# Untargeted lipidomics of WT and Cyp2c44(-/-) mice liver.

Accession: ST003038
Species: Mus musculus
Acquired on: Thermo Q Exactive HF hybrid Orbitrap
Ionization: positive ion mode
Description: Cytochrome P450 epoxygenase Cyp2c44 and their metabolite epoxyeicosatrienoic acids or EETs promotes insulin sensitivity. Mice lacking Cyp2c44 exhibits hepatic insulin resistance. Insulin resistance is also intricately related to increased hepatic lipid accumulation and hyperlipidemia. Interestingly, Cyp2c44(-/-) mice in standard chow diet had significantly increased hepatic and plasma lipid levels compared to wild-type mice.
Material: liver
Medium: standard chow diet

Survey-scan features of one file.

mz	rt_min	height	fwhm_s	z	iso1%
960.5443	6.10	9.0e5	5	-	-
902.5408	6.12	9.3e6	5	1	55
444.4044	6.12	7.0e6	6	1	27
828.5029	6.12	4.7e6	5	1	45
732.4461	6.12	4.6e6	5	1	40
966.5189	6.12	3.8e6	6	1	50
846.5520	6.12	3.7e6	5	-	-
660.4239	6.12	3.4e6	5	1	47
848.5665	6.12	3.1e6	10	1	44
391.2032	6.12	2.9e6	4	-	-
500.4299	6.12	2.7e6	6	1	30
524.5897	6.12	2.7e6	6	-	-
934.5311	6.12	2.6e6	43	1	50
512.4307	6.12	2.4e6	31	-	-
892.4839	6.12	2.4e6	4	1	57
886.5477	6.12	2.2e6	6	1	52
678.4350	6.12	2.2e6	7	1	57
494.3613	6.12	2.1e6	4	-	-
480.3070	6.12	2.1e6	4	-	-
952.5031	6.12	2.1e6	6	1	52
570.4743	6.12	2.0e6	8	1	36
392.2281	6.12	2.0e6	48	-	-
336.2019	6.12	1.9e6	49	-	-
290.1599	6.12	1.8e6	59	-	-
650.4048	6.12	1.8e6	6	-	-
528.4260	6.12	1.7e6	13	-	-
682.4068	6.12	1.7e6	3	-	-
884.5295	6.12	1.7e6	8	1	52
924.4736	6.12	1.6e6	8	-	-
351.2294	6.12	1.6e6	4	-	-
896.5677	6.12	1.6e6	6	1	60
454.2931	6.12	1.6e6	4	-	-
367.2020	6.12	1.5e6	3	-	-
726.4206	6.12	1.5e6	2	-	-
826.4863	6.12	1.4e6	5	-	-
409.3676	6.12	1.4e6	18	-	-
542.4403	6.12	1.4e6	13	-	-
348.2017	6.12	1.4e6	50	-	-
484.3997	6.12	1.3e6	7	-	-
826.5262	6.12	1.3e6	4	-	-
